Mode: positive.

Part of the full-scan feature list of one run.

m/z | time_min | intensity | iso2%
528.519 | 16.33 | 2.0e1 | -
443.301 | 16.33 | 1.8e1 | -
105.959 | 16.33 | 1.3e1 | -
548.483 | 16.34 | 3.9e1 | -
635.583 | 16.34 | 3.4e1 | -
633.564 | 16.34 | 3.0e1 | -
625.600 | 16.34 | 2.6e1 | -
569.556 | 16.34 | 2.3e1 | -
558.475 | 16.34 | 2.2e1 | -
659.591 | 16.34 | 2.0e1 | -
113.017 | 16.34 | 1.5e1 | -
554.525 | 16.35 | 4.9e1 | -
630.554 | 16.35 | 4.7e1 | -
607.565 | 16.35 | 3.3e1 | -
537.484 | 16.35 | 2.6e1 | -
419.294 | 16.35 | 1.9e1 | -
730.658 | 16.35 | 1.3e1 | -
928.152 | 16.35 | 1.2e1 | -
245.875 | 16.35 | 9.1e0 | -
540.515 | 16.35 | 5.0e1 | -
602.525 | 16.35 | 4.4e1 | -
581.552 | 16.35 | 3.7e1 | -
614.529 | 16.35 | 3.5e1 | -
574.496 | 16.35 | 3.4e1 | -
441.293 | 16.35 | 3.3e1 | -
182.191 | 16.35 | 2.6e1 | -
615.107 | 16.35 | 2.3e1 | -
527.494 | 16.35 | 2.1e1 | -
484.449 | 16.35 | 1.5e1 | -
536.474 | 16.36 | 4.3e1 | -
624.596 | 16.36 | 4.2e1 | -
676.626 | 16.36 | 3.2e1 | -
525.488 | 16.36 | 2.5e1 | -
629.544 | 16.36 | 1.3e1 | -
494.774 | 16.36 | 1.2e1 | -
259.143 | 16.36 | 9.1e0 | -
638.611 | 16.37 | 4.0e1 | -
540.511 | 16.37 | 3.8e1 | -
273.158 | 16.37 | 3.7e1 | -
647.581 | 16.37 | 3.1e1 | -
663.611 | 16.37 | 1.9e1 | -
453.759 | 16.37 | 1.9e1 | -
485.317 | 16.37 | 1.8e1 | -
145.953 | 16.37 | 1.4e1 | -
647.405 | 16.37 | 1.0e1 | -
658.581 | 16.38 | 3.1e1 | -
100.516 | 16.38 | 2.9e1 | -
558.467 | 16.38 | 2.2e1 | -
500.484 | 16.38 | 1.7e1 | -
640.148 | 16.38 | 1.7e1 | -
466.417 | 16.38 | 1.2e1 | -
758.705 | 16.38 | 1.0e1 | -
610.586 | 16.39 | 5.0e1 | -
215.122 | 16.39 | 2.9e1 | -
556.546 | 16.39 | 2.6e1 | -
471.301 | 16.39 | 2.3e1 | -
102.136 | 16.39 | 2.2e1 | -
611.579 | 16.39 | 2.1e1 | -
701.639 | 16.39 | 1.5e1 | -
616.093 | 16.39 | 1.4e1 | -
731.648 | 16.39 | 1.1e1 | -
582.551 | 16.40 | 4.8e1 | -
660.598 | 16.40 | 3.8e1 | -
621.580 | 16.40 | 3.1e1 | -
565.504 | 16.40 | 2.8e1 | -
542.511 | 16.40 | 2.0e1 | -
686.624 | 16.40 | 1.7e1 | -
674.611 | 16.41 | 3.6e1 | -
186.976 | 16.41 | 2.8e1 | -
539.502 | 16.41 | 2.5e1 | -
338.332 | 16.41 | 2.4e1 | -
597.573 | 16.41 | 2.2e1 | -
659.573 | 16.41 | 2.1e1 | -
639.630 | 16.41 | 1.6e1 | -
142.102 | 16.41 | 9.1e0 | -
664.623 | 16.41 | 3.3e1 | -
182.192 | 16.41 | 2.4e1 | -
570.557 | 16.41 | 2.1e1 | -
518.436 | 16.41 | 1.7e1 | -
185.119 | 16.41 | 1.2e1 | -
937.497 | 16.41 | 1.2e1 | -
691.646 | 16.41 | 1.2e1 | -
624.158 | 16.42 | 4.2e1 | -
649.600 | 16.42 | 3.3e1 | -
383.264 | 16.42 | 2.5e1 | -
617.540 | 16.42 | 2.4e1 | -
102.090 | 16.42 | 1.7e1 | -
453.775 | 16.42 | 1.6e1 | -
428.280 | 16.42 | 8.1e0 | -
581.543 | 16.43 | 3.5e1 | -
480.405 | 16.43 | 1.6e1 | -
393.280 | 16.43 | 1.5e1 | -
362.919 | 16.43 | 1.0e1 | -
454.406 | 16.43 | 8.0e0 | -
613.151 | 16.44 | 3.8e1 | -
430.906 | 16.44 | 1.2e1 | -
617.096 | 16.44 | 1.2e1 | -
593.557 | 16.45 | 3.1e1 | -
143.964 | 16.45 | 2.5e1 | -
182.188 | 16.45 | 2.1e1 | -
544.464 | 16.45 | 1.9e1 | -
468.428 | 16.45 | 1.2e1 | -
568.540 | 16.46 | 5.0e1 | -
638.167 | 16.46 | 2.6e1 | -
647.593 | 16.46 | 2.6e1 | -
511.466 | 16.46 | 1.4e1 | -
640.167 | 16.46 | 1.4e1 | -
111.527 | 16.46 | 1.3e1 | -
600.513 | 16.46 | 2.5e1 | -
100.512 | 16.46 | 2.3e1 | -
734.502 | 16.46 | 1.0e1 | -
185.114 | 16.46 | 9.3e0 | -
588.517 | 16.47 | 4.9e1 | -
534.467 | 16.47 | 3.1e1 | -
158.969 | 16.47 | 2.6e1 | -
688.625 | 16.47 | 2.5e1 | -
645.567 | 16.47 | 2.0e1 | -
643.545 | 16.47 | 1.8e1 | -
451.766 | 16.47 | 6.1e0 | -
618.564 | 16.48 | 5.0e1 | -
648.597 | 16.48 | 4.4e1 | -
666.646 | 16.48 | 2.1e1 | -
659.592 | 16.48 | 2.1e1 | -
598.585 | 16.48 | 1.5e1 | -
523.457 | 16.48 | 1.5e1 | -
616.111 | 16.48 | 1.3e1 | -
343.939 | 16.48 | 7.1e0 | -
184.984 | 16.49 | 2.4e1 | -
512.487 | 16.49 | 2.4e1 | -
575.507 | 16.49 | 2.1e1 | -
547.477 | 16.49 | 1.8e1 | -
554.370 | 16.49 | 1.0e1 | -
173.085 | 16.49 | 9.1e0 | -
550.492 | 16.50 | 4.7e1 | -
593.547 | 16.50 | 3.7e1 | -
526.500 | 16.50 | 3.2e1 | -
574.502 | 16.50 | 3.1e1 | -
625.608 | 16.50 | 1.5e1 | -
146.984 | 16.51 | 3.7e1 | -
494.435 | 16.51 | 2.2e1 | -
141.001 | 16.51 | 1.9e1 | -
105.960 | 16.51 | 8.1e0 | -
610.573 | 16.52 | 4.5e1 | -
633.586 | 16.52 | 2.5e1 | -
506.443 | 16.52 | 2.1e1 | -
704.653 | 16.52 | 1.7e1 | -
538.499 | 16.52 | 5.0e1 | -
630.549 | 16.52 | 4.0e1 | -
569.543 | 16.52 | 2.5e1 | -
628.548 | 16.52 | 1.9e1 | -
677.630 | 16.52 | 1.8e1 | -
486.469 | 16.52 | 1.2e1 | -
567.531 | 16.53 | 3.0e1 | -
184.988 | 16.53 | 2.3e1 | -
508.457 | 16.53 | 2.2e1 | -
518.433 | 16.53 | 1.5e1 | -
703.491 | 16.53 | 6.7e0 | -
621.573 | 16.54 | 3.4e1 | -
623.596 | 16.54 | 3.1e1 | -
652.626 | 16.54 | 2.6e1 | -
546.472 | 16.54 | 2.2e1 | -
744.695 | 16.54 | 1.6e1 | -
821.494 | 16.54 | 1.2e1 | -
582.560 | 16.55 | 5.0e1 | -
540.511 | 16.55 | 3.5e1 | -
565.511 | 16.55 | 2.7e1 | -
103.963 | 16.55 | 2.2e1 | -
597.577 | 16.55 | 2.1e1 | -
257.128 | 16.55 | 1.4e1 | -
636.604 | 16.56 | 4.1e1 | -
616.532 | 16.56 | 3.7e1 | -
602.524 | 16.56 | 3.5e1 | -
413.251 | 16.56 | 3.3e1 | -
673.595 | 16.56 | 1.8e1 | -
732.689 | 16.56 | 1.2e1 | -
713.622 | 16.56 | 1.0e1 | -
646.591 | 16.57 | 4.2e1 | -
624.596 | 16.57 | 4.2e1 | -
686.610 | 16.57 | 3.2e1 | -
603.524 | 16.57 | 2.4e1 | -
670.576 | 16.57 | 2.3e1 | -
651.629 | 16.57 | 2.1e1 | -
661.596 | 16.57 | 2.0e1 | -
483.443 | 16.57 | 1.3e1 | -
618.546 | 16.57 | 4.6e1 | -
593.537 | 16.57 | 3.3e1 | -
595.561 | 16.57 | 3.2e1 | -
112.020 | 16.57 | 2.6e1 | -
471.301 | 16.57 | 2.5e1 | -
678.636 | 16.57 | 2.4e1 | -
555.535 | 16.57 | 1.9e1 | -
703.644 | 16.57 | 1.2e1 | -
532.455 | 16.58 | 2.4e1 | -
614.516 | 16.58 | 2.3e1 | -
102.100 | 16.58 | 2.3e1 | -
509.456 | 16.58 | 2.2e1 | -
495.446 | 16.58 | 1.5e1 | -
671.596 | 16.58 | 1.2e1 | -
636.592 | 16.59 | 5.0e1 | -
273.160 | 16.59 | 4.4e1 | -
574.493 | 16.59 | 3.5e1 | -
684.592 | 16.59 | 2.0e1 | -
139.992 | 16.59 | 1.8e1 | -
494.434 | 16.59 | 1.8e1 | -
646.580 | 16.60 | 4.5e1 | -
610.586 | 16.60 | 4.0e1 | -
658.585 | 16.60 | 3.3e1 | -
607.568 | 16.60 | 3.3e1 | -
610.138 | 16.60 | 3.3e1 | -
661.606 | 16.60 | 1.9e1 | -
143.961 | 16.60 | 1.5e1 | -
359.223 | 16.60 | 1.4e1 | -
697.598 | 16.60 | 9.4e0 | -
577.517 | 16.61 | 3.8e1 | -
638.599 | 16.61 | 3.5e1 | -
560.476 | 16.61 | 2.8e1 | -
139.989 | 16.61 | 2.3e1 | -
525.489 | 16.61 | 1.6e1 | -
657.585 | 16.61 | 1.4e1 | -
687.600 | 16.61 | 1.2e1 | -
527.521 | 16.61 | 1.1e1 | -
821.482 | 16.61 | 1.1e1 | -
660.607 | 16.62 | 2.7e1 | -
533.428 | 16.62 | 1.6e1 | -
511.471 | 16.62 | 1.4e1 | -
694.673 | 16.62 | 1.1e1 | -
636.603 | 16.63 | 4.4e1 | -
550.500 | 16.63 | 4.4e1 | -
616.543 | 16.63 | 3.8e1 | -
676.621 | 16.63 | 2.9e1 | -
112.024 | 16.63 | 2.1e1 | -
257.131 | 16.63 | 1.1e1 | -
473.339 | 16.63 | 8.1e0 | -
443.318 | 16.63 | 1.8e1 | -
514.491 | 16.63 | 1.1e1 | -
570.429 | 16.63 | 1.1e1 | -
971.136 | 16.63 | 9.1e0 | -
105.958 | 16.63 | 9.1e0 | -
632.570 | 16.64 | 4.8e1 | -
469.898 | 16.64 | 2.5e1 | -
651.614 | 16.64 | 2.4e1 | -
570.556 | 16.64 | 2.3e1 | -
551.490 | 16.64 | 1.9e1 | -
171.148 | 16.64 | 1.2e1 | -
566.846 | 16.64 | 1.1e1 | -
504.418 | 16.64 | 1.0e1 | -
515.302 | 16.64 | 7.6e0 | -
158.969 | 16.65 | 3.2e1 | -
102.131 | 16.65 | 2.5e1 | -
617.541 | 16.65 | 2.0e1 | -
518.427 | 16.65 | 1.6e1 | -
215.120 | 16.66 | 2.8e1 | -
182.191 | 16.66 | 2.6e1 | -
678.639 | 16.66 | 2.4e1 | -
197.976 | 16.66 | 1.6e1 | -
545.454 | 16.66 | 1.3e1 | -
602.535 | 16.67 | 3.1e1 | -
565.509 | 16.67 | 2.7e1 | -
621.402 | 16.67 | 2.5e1 | -
628.549 | 16.67 | 2.0e1 | -
653.634 | 16.67 | 1.4e1 | -
492.413 | 16.67 | 1.1e1 | -
624.601 | 16.68 | 3.8e1 | -
639.608 | 16.68 | 1.7e1 | -
250.173 | 16.68 | 1.5e1 | -
691.652 | 16.68 | 1.4e1 | -
105.963 | 16.68 | 8.1e0 | -
510.460 | 16.68 | 2.5e1 | -
544.459 | 16.68 | 1.5e1 | -
619.435 | 16.68 | 1.3e1 | -
567.539 | 16.69 | 2.4e1 | -
591.521 | 16.69 | 2.4e1 | -
537.478 | 16.69 | 2.1e1 | -
704.660 | 16.69 | 2.0e1 | -
690.634 | 16.69 | 1.9e1 | -
564.505 | 16.70 | 4.6e1 | -
265.956 | 16.70 | 4.1e1 | -
631.537 | 16.70 | 2.4e1 | -
584.581 | 16.70 | 1.7e1 | -
651.597 | 16.70 | 1.7e1 | -
229.140 | 16.71 | 3.9e1 | -
588.516 | 16.71 | 3.5e1 | -
674.620 | 16.71 | 3.3e1 | -
112.021 | 16.71 | 1.5e1 | -
634.575 | 16.72 | 5.0e1 | -
552.521 | 16.72 | 5.0e1 | -
630.547 | 16.72 | 3.6e1 | -
392.280 | 16.72 | 3.2e1 | -
534.472 | 16.72 | 2.8e1 | -
631.563 | 16.72 | 2.1e1 | -
618.556 | 16.73 | 5.0e1 | -
609.573 | 16.73 | 3.3e1 | -
540.521 | 16.73 | 3.3e1 | -
583.563 | 16.73 | 2.2e1 | -
679.645 | 16.73 | 1.8e1 | -
129.991 | 16.74 | 3.4e1 | -
579.527 | 16.74 | 2.9e1 | -
547.458 | 16.74 | 2.7e1 | -
662.612 | 16.74 | 4.2e1 | -
676.616 | 16.74 | 3.1e1 | -
649.596 | 16.74 | 2.4e1 | -
496.459 | 16.74 | 2.1e1 | -
443.306 | 16.74 | 2.0e1 | -
692.676 | 16.74 | 1.8e1 | -
625.605 | 16.74 | 1.5e1 | -
621.570 | 16.75 | 3.0e1 | -
581.550 | 16.75 | 2.9e1 | -
593.550 | 16.75 | 2.8e1 | -
539.509 | 16.75 | 2.7e1 | -
551.500 | 16.75 | 1.9e1 | -
257.127 | 16.75 | 1.4e1 | -
186.146 | 16.75 | 1.4e1 | -
527.368 | 16.75 | 7.7e0 | -
588.504 | 16.76 | 3.4e1 | -
567.532 | 16.76 | 3.1e1 | -
399.292 | 16.76 | 2.3e1 | -
706.659 | 16.76 | 1.7e1 | -
684.603 | 16.76 | 1.6e1 | -
124.095 | 16.76 | 1.2e1 | -
596.578 | 16.77 | 4.2e1 | -
704.639 | 16.77 | 2.1e1 | -
537.896 | 16.77 | 2.0e1 | -
558.056 | 16.78 | 3.5e1 | -
503.073 | 16.78 | 2.2e1 | -
648.599 | 16.79 | 4.6e1 | -
548.478 | 16.79 | 3.2e1 | -
546.463 | 16.79 | 2.6e1 | -
633.576 | 16.79 | 2.5e1 | -
577.512 | 16.79 | 2.3e1 | -
586.506 | 16.79 | 1.8e1 | -
170.096 | 16.79 | 1.5e1 | -
419.287 | 16.79 | 1.1e1 | -
718.700 | 16.79 | 1.1e1 | -
565.158 | 16.79 | 5.0e1 | -
574.493 | 16.79 | 3.0e1 | -
549.482 | 16.79 | 2.7e1 | -
580.161 | 16.79 | 2.3e1 | -
570.434 | 16.79 | 1.1e1 | -
540.511 | 16.80 | 4.3e1 | -
662.606 | 16.80 | 4.0e1 | -
638.619 | 16.80 | 3.8e1 | -
647.594 | 16.80 | 3.2e1 | -
146.986 | 16.80 | 3.0e1 | -
559.061 | 16.80 | 2.8e1 | -
628.534 | 16.80 | 2.7e1 | -
642.551 | 16.80 | 2.6e1 | -
494.444 | 16.80 | 1.7e1 | -
561.475 | 16.80 | 1.7e1 | -
478.404 | 16.80 | 1.4e1 | -
616.533 | 16.81 | 3.7e1 | -
536.477 | 16.81 | 3.6e1 | -
427.270 | 16.81 | 3.5e1 | -
441.282 | 16.81 | 3.2e1 | -
621.416 | 16.81 | 2.6e1 | -
548.489 | 16.82 | 4.8e1 | -
688.618 | 16.82 | 3.0e1 | -
182.190 | 16.82 | 2.9e1 | -
560.490 | 16.82 | 2.8e1 | -
673.595 | 16.82 | 1.4e1 | -
530.437 | 16.82 | 1.1e1 | -
504.423 | 16.82 | 1.1e1 | -
667.641 | 16.82 | 1.0e1 | -
365.870 | 16.82 | 9.2e0 | -
534.474 | 16.83 | 3.1e1 | -
583.551 | 16.83 | 2.2e1 | -
518.437 | 16.83 | 1.6e1 | -
765.424 | 16.83 | 1.4e1 | -
720.692 | 16.83 | 1.4e1 | -
767.416 | 16.83 | 1.1e1 | -
630.559 | 16.84 | 3.9e1 | -
704.666 | 16.84 | 1.7e1 | -
103.965 | 16.84 | 1.5e1 | -
657.573 | 16.84 | 1.5e1 | -
519.430 | 16.85 | 2.1e1 | -
506.440 | 16.85 | 1.8e1 | -
555.542 | 16.85 | 1.7e1 | -
730.650 | 16.85 | 1.3e1 | -
564.508 | 16.85 | 4.4e1 | -
646.577 | 16.85 | 3.4e1 | -
564.521 | 16.86 | 5.0e1 | -
576.518 | 16.86 | 4.8e1 | -
562.494 | 16.86 | 4.3e1 | -
524.493 | 16.86 | 4.1e1 | -
660.602 | 16.86 | 3.9e1 | -
674.608 | 16.86 | 3.3e1 | -
581.541 | 16.86 | 3.2e1 | -
595.549 | 16.86 | 2.9e1 | -
509.454 | 16.86 | 1.7e1 | -
492.430 | 16.86 | 1.3e1 | -
504.434 | 16.86 | 1.0e1 | -
491.398 | 16.86 | 9.5e0 | -
623.581 | 16.87 | 3.3e1 | -
129.991 | 16.87 | 3.0e1 | -
146.980 | 16.87 | 2.6e1 | -
597.570 | 16.87 | 2.5e1 | -
304.965 | 16.87 | 2.4e1 | -
593.366 | 16.87 | 2.4e1 | -
575.503 | 16.87 | 1.6e1 | -
742.664 | 16.87 | 1.1e1 | -
707.665 | 16.87 | 8.4e0 | -
